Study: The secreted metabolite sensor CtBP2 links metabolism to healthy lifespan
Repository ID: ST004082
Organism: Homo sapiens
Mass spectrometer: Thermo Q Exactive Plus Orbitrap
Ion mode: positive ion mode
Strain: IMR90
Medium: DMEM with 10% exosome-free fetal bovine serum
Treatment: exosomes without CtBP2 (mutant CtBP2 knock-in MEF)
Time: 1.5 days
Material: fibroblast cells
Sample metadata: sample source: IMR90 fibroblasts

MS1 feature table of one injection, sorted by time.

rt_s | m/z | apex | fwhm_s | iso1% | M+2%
95 | 192.980 | 2.6e4 | 45 | - | -
96 | 146.974 | 6.6e4 | 45 | - | -
97 | 118.086 | 9.9e4 | 5 | - | -
97 | 113.060 | 1.3e4 | 6 | - | -
98 | 65.060 | 1.1e5 | 9 | - | -
99 | 69.113 | 5.7e4 | 7 | - | -
99 | 69.112 | 1.6e4 | 6 | - | -
99 | 141.091 | 1.6e4 | 9 | - | -
99 | 160.990 | 5.1e4 | 39 | 3 | -
99 | 132.958 | 1.5e4 | 6 | - | -
101 | 118.086 | 1.1e5 | 2 | - | -
102 | 91.039 | 1.9e4 | 9 | - | -
104 | 667.086 | 5.9e4 | 101 | - | -
104 | 69.113 | 5.8e4 | 5 | - | -
105 | 113.060 | 1.5e4 | 7 | - | -
105 | 169.086 | 1.2e4 | 9 | 14 | -
106 | 65.060 | 1.3e5 | 5 | - | -
108 | 118.086 | 1.2e5 | 6 | - | -
108 | 113.060 | 1.7e4 | 4 | 10 | -
108 | 99.044 | 1.6e4 | 19 | - | -
109 | 141.091 | 1.7e4 | 13 | - | -
109 | 74.060 | 2.1e4 | 99 | - | -
110 | 166.986 | 1.4e4 | 37 | - | -
112 | 118.086 | 1.2e5 | 5 | - | -
112 | 205.143 | 2.2e4 | 101 | - | -
112 | 194.117 | 1.8e4 | 44 | - | -
112 | 191.972 | 1.5e4 | 85 | - | -
112 | 178.964 | 1.3e4 | 56 | - | -
112 | 164.948 | 1.3e4 | 38 | - | -
113 | 205.987 | 1.5e4 | 30 | - | -
113 | 218.138 | 2.0e4 | 100 | 15 | -
114 | 113.060 | 1.6e4 | 6 | - | -
115 | 111.011 | 1.5e4 | 101 | - | -
115 | 99.044 | 1.7e4 | 28 | - | -
116 | 118.086 | 1.2e5 | 4 | - | -
116 | 69.113 | 5.9e4 | 13 | - | -
116 | 101.060 | 1.7e4 | 101 | 8 | -
116 | 61.040 | 1.4e4 | 100 | - | -
117 | 158.117 | 1.7e4 | 101 | - | -
117 | 113.060 | 1.5e4 | 7 | - | -
117 | 169.086 | 1.2e4 | 6 | - | -
118 | 157.086 | 1.6e4 | 101 | - | -
118 | 168.979 | 3.9e4 | 29 | - | -
118 | 88.112 | 3.4e4 | 38 | - | -
118 | 201.112 | 1.8e4 | 101 | - | -
119 | 118.086 | 1.3e5 | 6 | - | -
120 | 141.091 | 1.9e4 | 9 | - | -
122 | 132.958 | 1.6e4 | 6 | - | -
122 | 169.086 | 1.2e4 | 6 | - | -
123 | 73.065 | 5.2e4 | 33 | - | -
123 | 77.023 | 1.8e4 | 101 | - | -
123 | 113.059 | 1.5e4 | 3 | - | -
124 | 132.958 | 1.9e4 | 3 | - | -
124 | 196.003 | 1.4e4 | 45 | - | -
124 | 167.013 | 3.3e4 | 100 | - | -
125 | 69.112 | 2.0e4 | 7 | - | -
125 | 69.113 | 6.0e4 | 6 | - | -
126 | 69.112 | 1.8e4 | 4 | - | -
126 | 113.060 | 1.4e4 | 5 | - | -
126 | 118.086 | 1.2e5 | 2 | - | -
127 | 391.283 | 3.4e4 | 102 | - | -
129 | 118.086 | 1.3e5 | 5 | - | -
129 | 65.060 | 1.2e5 | 4 | - | -
130 | 168.979 | 8.1e4 | 10 | 2 | -
130 | 181.987 | 4.5e4 | 100 | - | -
130 | 164.984 | 3.8e4 | 22 | 2 | -
130 | 132.958 | 2.7e4 | 5 | - | -
130 | 196.974 | 1.8e4 | 5 | - | -
130 | 182.995 | 1.7e4 | 24 | - | -
130 | 182.958 | 1.5e4 | 37 | - | -
130 | 162.969 | 1.3e4 | 11 | - | -
130 | 169.086 | 1.2e4 | 7 | - | -
132 | 69.113 | 6.0e4 | 13 | - | -
132 | 141.091 | 1.8e4 | 16 | 12 | -
132 | 113.060 | 1.5e4 | 4 | 9 | -
136 | 169.086 | 1.3e4 | 13 | - | -
136 | 69.113 | 5.8e4 | 3 | - | -
139 | 74.096 | 6.1e4 | 50 | - | -
139 | 113.060 | 1.6e4 | 7 | - | -
140 | 118.086 | 1.3e5 | 12 | - | -
140 | 87.080 | 4.1e4 | 72 | - | -
140 | 132.958 | 1.8e4 | 2 | - | -
141 | 65.060 | 1.3e5 | 34 | - | -
142 | 132.958 | 1.5e4 | 3 | - | -
142 | 113.060 | 1.4e4 | 4 | - | -
142 | 99.044 | 1.4e4 | 11 | - | -
144 | 69.112 | 1.8e4 | 3 | - | -
145 | 148.973 | 1.2e4 | 35 | - | -
145 | 168.979 | 7.3e4 | 19 | 2 | -
145 | 132.958 | 3.3e4 | 2 | - | -
145 | 136.953 | 2.5e4 | 6 | - | -
145 | 180.979 | 2.2e4 | 66 | - | -
145 | 122.974 | 1.4e4 | 8 | - | -
145 | 90.948 | 1.2e4 | 22 | - | -
147 | 118.086 | 1.3e5 | 4 | - | -
148 | 73.065 | 5.4e4 | 57 | - | -
149 | 69.113 | 6.3e4 | 12 | - | -
149 | 103.075 | 1.4e4 | 101 | - | -
150 | 118.086 | 1.3e5 | 4 | - | -
151 | 69.112 | 1.9e4 | 4 | - | -
151 | 141.091 | 1.8e4 | 4 | - | -
153 | 141.091 | 1.7e4 | 4 | - | -
153 | 142.068 | 1.3e4 | 101 | - | -
154 | 113.060 | 1.5e4 | 8 | - | -
154 | 88.112 | 3.6e4 | 63 | - | -
154 | 91.039 | 2.4e4 | 91 | - | -
154 | 132.958 | 1.7e4 | 9 | - | -
154 | 99.044 | 1.2e4 | 3 | - | -
155 | 118.086 | 1.2e5 | 3 | - | -
157 | 118.086 | 1.3e5 | 2 | - | -
157 | 113.060 | 1.5e4 | 6 | - | -
159 | 61.028 | 1.5e5 | 3 | - | -
159 | 644.010 | 1.7e4 | 101 | - | -
160 | 624.033 | 2.3e4 | 101 | - | -
161 | 118.086 | 1.3e5 | 8 | - | -
163 | 113.060 | 1.5e4 | 6 | - | -
163 | 170.980 | 1.3e4 | 20 | - | -
165 | 169.086 | 1.3e4 | 6 | - | -
166 | 201.102 | 1.2e4 | 101 | - | -
167 | 83.085 | 1.4e4 | 100 | - | -
167 | 99.044 | 1.3e4 | 15 | - | -
169 | 169.086 | 1.3e4 | 4 | 14 | -
169 | 113.060 | 1.3e4 | 5 | 12 | -
171 | 84.960 | 2.8e4 | 100 | - | -
171 | 170.980 | 1.2e4 | 28 | - | -
172 | 69.112 | 1.7e4 | 6 | - | -
173 | 118.086 | 1.2e5 | 8 | - | -
173 | 623.032 | 1.5e5 | 102 | - | -
173 | 65.060 | 1.4e5 | 11 | - | -
173 | 132.958 | 2.4e4 | 4 | 6 | -
174 | 215.128 | 2.4e4 | 101 | - | -
175 | 141.091 | 1.8e4 | 12 | - | -
175 | 132.958 | 2.0e4 | 5 | 7 | -
176 | 168.979 | 6.4e4 | 20 | - | -
176 | 169.086 | 1.2e4 | 7 | 16 | -
177 | 653.071 | 1.3e4 | 101 | - | -
179 | 65.060 | 1.3e5 | 15 | - | -
179 | 113.060 | 1.5e4 | 12 | - | -
179 | 99.044 | 1.3e4 | 8 | - | -
181 | 69.113 | 6.2e4 | 33 | - | -
181 | 69.112 | 1.9e4 | 11 | - | -
182 | 169.086 | 1.2e4 | 3 | - | -
184 | 118.086 | 1.3e5 | 8 | - | -
184 | 132.958 | 2.3e4 | 8 | - | -
185 | 222.170 | 1.6e4 | 101 | - | -
185 | 168.979 | 5.6e4 | 8 | - | -
186 | 74.096 | 6.0e4 | 51 | - | -
186 | 73.065 | 5.0e4 | 11 | - | -
188 | 69.113 | 6.2e4 | 11 | - | -
188 | 99.044 | 1.3e4 | 14 | - | -
189 | 141.091 | 1.7e4 | 8 | - | -
190 | 132.958 | 2.8e4 | 4 | - | -
190 | 118.086 | 1.3e5 | 3 | - | -
190 | 87.080 | 4.0e4 | 29 | - | -
191 | 115.075 | 1.7e4 | 101 | - | -
192 | 169.086 | 1.2e4 | 8 | - | -
193 | 168.979 | 3.8e4 | 3 | - | -
193 | 113.060 | 1.4e4 | 4 | - | -
195 | 753.134 | 1.4e5 | 2 | 76 | 42
195 | 627.194 | 1.1e5 | 3 | - | -
195 | 669.174 | 1.1e5 | 2 | - | -
195 | 795.115 | 9.6e4 | 2 | - | -
195 | 879.241 | 9.6e4 | 2 | 53 | 32
195 | 711.154 | 9.5e4 | 2 | - | -
195 | 837.095 | 8.2e4 | 2 | - | -
195 | 879.076 | 8.1e4 | 2 | 79 | 48
195 | 69.631 | 7.9e4 | 2 | - | -
195 | 585.213 | 5.9e4 | 2 | - | -
195 | 822.601 | 4.2e4 | 2 | 50 | -
195 | 78.960 | 2.9e4 | 3 | - | -
195 | 851.588 | 2.4e4 | 2 | - | -
195 | 74.295 | 2.2e4 | 2 | - | -
195 | 850.922 | 2.1e4 | 2 | - | -
195 | 149.002 | 1.9e4 | 4 | - | -
195 | 83.624 | 1.3e4 | 2 | - | -
195 | 64.966 | 1.2e4 | 2 | - | -
195 | 670.174 | 1.3e5 | 4 | 53 | -
195 | 796.115 | 1.1e5 | 3 | 50 | 30
195 | 851.253 | 1.1e5 | 3 | 28 | 42
195 | 628.193 | 1.0e5 | 3 | 40 | 15
195 | 712.154 | 1.0e5 | 3 | 56 | 25
195 | 851.919 | 9.4e4 | 3 | - | -
195 | 823.933 | 9.2e4 | 2 | - | -
195 | 838.094 | 9.1e4 | 3 | 77 | -
195 | 879.907 | 9.0e4 | 2 | - | -
195 | 852.586 | 6.6e4 | 3 | 23 | -
195 | 586.212 | 6.4e4 | 4 | - | -
195 | 823.267 | 6.4e4 | 2 | - | -
195 | 824.600 | 4.8e4 | 3 | - | -
195 | 795.279 | 3.9e4 | 3 | - | -
195 | 825.267 | 2.0e4 | 4 | - | -
195 | 79.182 | 1.5e4 | 3 | - | -
195 | 881.906 | 1.3e4 | 4 | - | -
195 | 841.091 | 1.3e4 | 2 | 110 | -
196 | 629.690 | 9.9e4 | 5 | - | -
196 | 292.835 | 1.8e4 | 4 | - | -
196 | 572.741 | 1.4e4 | 5 | - | -
196 | 612.686 | 1.2e4 | 2 | - | -
196 | 743.945 | 7.5e4 | 7 | 15 | -
196 | 320.857 | 2.0e4 | 5 | - | -
196 | 441.188 | 1.8e4 | 15 | - | -
196 | 73.330 | 1.7e4 | 4 | - | -
196 | 558.725 | 1.5e4 | 5 | - | -
196 | 600.693 | 1.5e4 | 4 | - | -
196 | 225.052 | 1.4e4 | 15 | - | -
197 | 378.804 | 1.3e5 | 6 | - | -
197 | 213.052 | 3.3e4 | 15 | - | -
197 | 587.211 | 2.3e4 | 4 | 44 | -
197 | 672.172 | 2.0e4 | 4 | - | -
197 | 488.780 | 1.8e4 | 3 | - | -
197 | 262.852 | 1.5e4 | 3 | - | -
197 | 716.647 | 1.5e4 | 5 | - | -
197 | 306.841 | 1.4e4 | 4 | - | -
197 | 152.935 | 1.4e4 | 6 | - | -
197 | 797.279 | 1.3e4 | 3 | - | -
197 | 390.802 | 1.2e4 | 4 | - | -
197 | 210.882 | 9.5e4 | 6 | - | -
197 | 197.057 | 2.7e4 | 16 | - | -
197 | 274.873 | 2.3e4 | 3 | - | -
197 | 194.117 | 1.8e4 | 68 | - | -
197 | 173.057 | 1.7e4 | 12 | - | -
197 | 526.757 | 1.5e4 | 5 | - | -
197 | 358.834 | 1.5e4 | 3 | - | -
197 | 604.700 | 1.3e4 | 4 | - | -
197 | 522.736 | 1.3e4 | 4 | - | -
197 | 101.000 | 1.3e4 | 9 | - | -
198 | 156.042 | 1.2e5 | 13 | 7 | -
198 | 150.969 | 8.3e4 | 2 | - | -
198 | 352.815 | 5.0e4 | 3 | - | -
198 | 548.724 | 4.8e4 | 5 | - | -
198 | 243.099 | 4.2e4 | 13 | - | -
198 | 436.777 | 4.1e4 | 3 | - | -
198 | 268.854 | 3.5e4 | 4 | - | -
198 | 520.738 | 3.3e4 | 3 | - | -
198 | 239.068 | 3.0e4 | 15 | - | -
198 | 176.875 | 1.9e4 | 6 | - | -
198 | 438.775 | 1.8e4 | 4 | - | -
198 | 442.795 | 1.7e4 | 3 | - | -
198 | 354.813 | 1.5e4 | 3 | - | -
198 | 606.698 | 1.3e4 | 2 | - | -
198 | 253.083 | 3.5e4 | 15 | - | -
198 | 73.330 | 2.1e4 | 2 | - | -
198 | 632.686 | 2.1e4 | 5 | - | -
198 | 827.906 | 1.6e4 | 6 | - | -
198 | 209.057 | 1.4e4 | 15 | - | -
198 | 190.912 | 1.3e4 | 3 | - | -
198 | 380.802 | 1.2e4 | 6 | - | -
198 | 325.177 | 1.2e4 | 12 | - | -
199 | 94.930 | 2.5e4 | 7 | - | -
199 | 224.128 | 2.2e4 | 151 | 19 | -
199 | 429.239 | 2.0e4 | 15 | 36 | -
199 | 745.943 | 1.9e4 | 5 | - | -
201 | 158.040 | 2.0e4 | 5 | 16 | -
202 | 73.330 | 3.8e4 | 6 | - | -
202 | 227.068 | 3.4e4 | 17 | - | -
203 | 83.085 | 1.3e4 | 37 | - | -
205 | 167.013 | 2.1e4 | 5 | - | -
205 | 69.113 | 2.0e4 | 4 | - | -
210 | 118.086 | 9.8e4 | 18 | - | -
210 | 204.170 | 3.5e4 | 2 | 9 | -
210 | 88.095 | 6.6e4 | 2 | - | -
210 | 173.176 | 2.6e4 | 2 | - | -
211 | 85.089 | 5.7e4 | 2 | - | -
211 | 167.013 | 3.6e4 | 10 | - | -
211 | 129.138 | 1.5e4 | 2 | - | -
211 | 132.958 | 1.2e4 | 11 | - | -
213 | 147.168 | 6.1e4 | 2 | - | -
213 | 129.138 | 2.1e4 | 2 | - | -
213 | 73.586 | 1.5e4 | 2 | - | -
213 | 112.112 | 1.2e4 | 2 | - | -
214 | 113.107 | 1.8e4 | 2 | - | -
215 | 73.330 | 1.6e4 | 4 | - | -
218 | 69.113 | 3.1e4 | 17 | - | -
218 | 167.013 | 2.6e4 | 2 | - | -
219 | 73.330 | 2.2e4 | 4 | - | -
219 | 65.060 | 1.3e5 | 4 | - | -
220 | 150.969 | 1.5e5 | 27 | 3 | 6
220 | 168.979 | 5.8e4 | 3 | - | -
220 | 156.042 | 5.4e4 | 11 | - | -
220 | 181.987 | 3.7e4 | 44 | - | -
220 | 164.984 | 2.6e4 | 11 | - | -
220 | 73.330 | 2.3e4 | 3 | - | -
220 | 122.924 | 1.7e4 | 5 | - | -
220 | 132.958 | 1.6e4 | 6 | - | -
220 | 160.990 | 1.4e4 | 39 | - | -
220 | 136.953 | 1.3e4 | 11 | - | -
221 | 65.060 | 1.2e5 | 2 | - | -
221 | 89.107 | 1.6e4 | 2 | - | -
222 | 61.028 | 8.7e4 | 7 | - | -
222 | 710.128 | 1.0e5 | 2 | 18 | -
223 | 167.013 | 3.1e4 | 10 | - | -
225 | 74.096 | 5.6e4 | 18 | - | -
225 | 122.924 | 1.9e4 | 2 | - | -
226 | 65.060 | 1.4e5 | 14 | - | -
226 | 91.039 | 2.2e4 | 68 | - | -
226 | 118.086 | 1.0e5 | 11 | - | -
228 | 141.091 | 1.4e4 | 5 | - | -
228 | 87.080 | 3.9e4 | 11 | - | -
229 | 158.117 | 1.5e4 | 68 | - | -
230 | 122.924 | 2.8e4 | 3 | - | -
230 | 73.330 | 2.5e4 | 6 | - | -
231 | 146.974 | 1.9e4 | 44 | - | -
232 | 167.013 | 3.1e4 | 4 | - | -
232 | 215.128 | 1.7e4 | 35 | - | -
232 | 113.060 | 1.2e4 | 3 | - | -
235 | 167.013 | 2.8e4 | 3 | - | -
238 | 113.060 | 1.2e4 | 12 | - | -
238 | 167.013 | 3.0e4 | 5 | - | -
239 | 118.086 | 1.0e5 | 2 | - | -
239 | 132.958 | 1.8e4 | 5 | - | -
239 | 141.091 | 1.3e4 | 2 | - | -
240 | 118.086 | 1.1e5 | 2 | - | -
240 | 88.112 | 3.4e4 | 8 | - | -
241 | 69.113 | 4.4e4 | 22 | - | -
242 | 74.096 | 5.6e4 | 72 | - | -
242 | 205.143 | 1.9e4 | 54 | - | -
242 | 111.011 | 1.5e4 | 41 | - | -
242 | 141.091 | 1.4e4 | 6 | - | -
242 | 118.086 | 1.1e5 | 8 | - | -
242 | 77.023 | 1.8e4 | 57 | - | -
243 | 391.283 | 2.6e4 | 57 | - | -
243 | 167.013 | 3.0e4 | 4 | - | -
244 | 132.958 | 1.8e4 | 10 | - | -
244 | 101.060 | 1.3e4 | 43 | - | -
244 | 99.044 | 1.2e4 | 16 | - | -
245 | 120.980 | 1.3e5 | 2 | - | -
245 | 162.990 | 1.6e4 | 2 | - | -
245 | 85.963 | 1.2e5 | 2 | - | -
245 | 149.012 | 9.0e4 | 2 | - | -
245 | 125.986 | 8.8e4 | 2 | - | -
245 | 193.002 | 7.4e4 | 2 | - | -
245 | 86.956 | 6.1e4 | 2 | - | -
245 | 163.027 | 4.9e4 | 2 | - | -
245 | 84.960 | 4.8e4 | 43 | - | -
245 | 86.964 | 4.5e4 | 2 | - | -
245 | 149.979 | 4.3e4 | 2 | - | -
245 | 198.958 | 3.5e4 | 2 | - | -
245 | 84.951 | 3.3e4 | 2 | - | -
245 | 147.991 | 2.9e4 | 2 | - | -
245 | 191.022 | 2.4e4 | 2 | - | -
245 | 121.984 | 2.4e4 | 2 | - | -
245 | 161.012 | 2.2e4 | 2 | - | -
245 | 175.027 | 2.2e4 | 2 | - | -
245 | 177.007 | 2.0e4 | 2 | - | -
245 | 184.995 | 1.9e4 | 3 | - | -
245 | 122.985 | 1.6e4 | 2 | - | -
245 | 91.023 | 1.6e4 | 2 | - | -
245 | 119.001 | 1.2e4 | 3 | - | -
246 | 194.981 | 1.3e5 | 2 | - | -
246 | 183.017 | 5.5e4 | 3 | - | -
246 | 100.028 | 5.2e4 | 2 | - | -
246 | 170.979 | 4.5e4 | 2 | - | -
246 | 113.036 | 4.3e4 | 2 | - | -
246 | 106.963 | 4.1e4 | 2 | - | -
246 | 195.017 | 3.3e4 | 2 | - | -
246 | 211.012 | 2.9e4 | 2 | - | -
246 | 121.033 | 2.7e4 | 2 | - | -
246 | 179.022 | 2.6e4 | 2 | - | -
246 | 138.989 | 2.4e4 | 2 | - | -
246 | 190.002 | 2.4e4 | 2 | - | -
246 | 162.007 | 2.3e4 | 2 | - | -
246 | 207.017 | 2.1e4 | 2 | - | -
246 | 192.017 | 2.0e4 | 2 | - | -
246 | 199.012 | 1.8e4 | 2 | - | -
246 | 157.000 | 1.7e4 | 2 | - | -
246 | 705.979 | 1.4e4 | 2 | - | -
246 | 184.997 | 5.8e4 | 2 | - | -
248 | 201.112 | 1.6e4 | 57 | - | -
249 | 141.091 | 1.4e4 | 11 | - | -
250 | 215.128 | 1.8e4 | 19 | 17 | -
250 | 161.165 | 1.6e4 | 2 | - | -
250 | 218.138 | 1.2e4 | 12 | - | -
251 | 113.060 | 1.3e4 | 6 | - | -
251 | 167.013 | 2.7e4 | 7 | - | -
252 | 61.040 | 1.2e4 | 12 | - | -
253 | 218.186 | 4.1e4 | 2 | - | -
253 | 167.013 | 2.8e4 | 6 | - | -
254 | 156.042 | 1.9e4 | 9 | - | -
254 | 109.597 | 1.4e4 | 2 | - | -
255 | 132.958 | 1.5e4 | 5 | - | -
256 | 118.086 | 1.0e5 | 4 | - | -
257 | 115.075 | 1.4e4 | 54 | - | -
257 | 111.011 | 1.3e4 | 12 | - | -
257 | 84.960 | 4.3e4 | 2 | - | -
257 | 180.979 | 1.2e4 | 11 | - | -
258 | 177.134 | 1.0e5 | 2 | - | -
259 | 702.862 | 1.0e5 | 2 | 12 | -
259 | 464.907 | 9.3e4 | 2 | 7 | -
259 | 532.894 | 8.8e4 | 2 | 7 | -
259 | 600.882 | 6.4e4 | 2 | 10 | -
259 | 770.849 | 4.8e4 | 2 | 19 | -
259 | 668.870 | 4.8e4 | 2 | 12 | -
259 | 838.836 | 3.6e4 | 2 | 13 | -
259 | 736.856 | 3.1e4 | 2 | - | -
259 | 804.843 | 2.5e4 | 2 | - | -
259 | 198.956 | 2.1e4 | 3 | - | -
259 | 157.083 | 1.9e4 | 5 | - | -
259 | 533.396 | 1.7e4 | 2 | 38 | -
259 | 264.928 | 1.6e4 | 3 | - | -
259 | 567.390 | 1.6e4 | 2 | - | -
